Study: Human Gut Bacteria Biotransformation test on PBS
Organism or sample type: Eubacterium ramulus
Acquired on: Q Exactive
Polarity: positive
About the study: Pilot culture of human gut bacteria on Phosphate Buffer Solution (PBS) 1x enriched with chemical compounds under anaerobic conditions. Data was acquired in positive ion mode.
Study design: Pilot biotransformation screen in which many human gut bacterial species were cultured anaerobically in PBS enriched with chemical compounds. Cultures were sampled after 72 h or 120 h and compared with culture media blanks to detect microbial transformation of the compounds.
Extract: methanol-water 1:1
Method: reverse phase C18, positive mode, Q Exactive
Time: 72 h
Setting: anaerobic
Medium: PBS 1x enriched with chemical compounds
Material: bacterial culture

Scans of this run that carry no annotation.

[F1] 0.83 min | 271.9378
94.975=2%
152.904=3%
170.914=35%
187.917=12%
188.925=37%
205.928=6%
211.917=6%
229.904=4%
229.928=100%
230.917=4%
247.938=19%

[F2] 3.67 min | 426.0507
70.066=3%
84.081=2%
86.097=3%
194.974=5%
212.987=3%
217.991=4%
221.960=3%
223.977=23%
237.956=28%
241.987=12%
244.051=2%
246.967=3%
246.993=85%
265.003=12%
314.995=9%
316.005=7%
316.383=3%
334.015=5%
343.998=100%
362.008=3%
385.024=15%
403.035=7%

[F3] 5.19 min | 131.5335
69.994=1%
72.937=2%
78.999=6%
79.018=5%
86.096=1%
87.004=8%
88.004=100%
88.076=1%
95.012=1%
97.010=40%
98.961=1%
100.014=2%
111.021=2%
113.964=7%
115.964=27%
116.972=4%

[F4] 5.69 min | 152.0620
78.999=5%
88.004=43%
97.010=18%
100.015=4%
106.015=1%
111.020=9%
115.964=13%
116.972=1%
123.044=5%
133.975=9%
138.980=6%
152.062=100%

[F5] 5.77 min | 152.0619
78.999=1%
88.004=11%
91.888=1%
97.010=3%
111.020=2%
115.964=3%
133.974=2%
138.980=1%
152.062=100%

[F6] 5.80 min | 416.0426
70.065=3%
116.071=2%
132.958=7%
136.856=2%
150.969=3%
173.961=2%
191.972=8%
242.080=4%
259.002=2%
262.028=4%
265.182=2%
288.031=15%
313.039=16%
314.009=2%
315.018=7%
330.043=3%
331.025=2%
332.020=11%
357.029=100%
373.985=3%
374.031=37%
416.041=37%

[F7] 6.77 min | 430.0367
137.023=12%
190.008=12%
206.975=9%
224.985=6%
226.965=3%
233.976=2%
233.998=100%
240.065=2%
250.938=5%
250.964=97%
252.007=19%
268.975=45%
275.025=2%
282.043=3%
286.985=16%
291.994=3%
310.001=2%
328.002=10%
329.011=3%
341.983=20%
370.013=36%
388.024=12%

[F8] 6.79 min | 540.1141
87.080=1%
91.889=2%
95.049=1%
107.049=3%
121.028=2%
123.044=8%
135.044=2%
137.023=3%
163.040=6%
209.025=2%
217.022=18%
217.747=1%
218.880=1%
224.012=8%
226.027=5%
233.017=3%
257.081=9%
284.041=100%
286.154=1%
329.011=5%

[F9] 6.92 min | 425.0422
91.890=4%
105.968=3%
226.964=5%
287.001=6%
288.360=3%
314.997=11%
324.980=14%
333.006=10%
342.990=45%
361.000=66%
379.011=62%
384.017=100%
402.027=28%
425.044=5%

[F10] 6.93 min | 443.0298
91.872=5%
96.944=5%
121.872=6%
153.018=10%
303.056=6%
313.280=7%
313.984=8%
323.974=20%
340.974=14%
341.983=100%
342.989=6%
358.986=30%
359.993=87%
378.003=88%
400.998=7%
402.004=95%
420.014=87%
443.032=7%

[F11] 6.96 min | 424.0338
107.049=11%
194.974=18%
212.984=8%
217.991=29%
237.956=12%
275.052=7%
285.994=9%
323.973=17%
340.973=6%
341.982=83%
358.984=11%
359.993=75%
378.004=100%
383.013=26%
401.021=45%
415.332=6%

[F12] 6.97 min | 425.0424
56.072=4%
144.074=5%
273.039=7%
286.998=5%
314.993=9%
324.981=20%
333.007=11%
342.989=55%
346.186=6%
347.804=5%
360.999=53%
379.012=67%
384.017=100%
402.025=26%
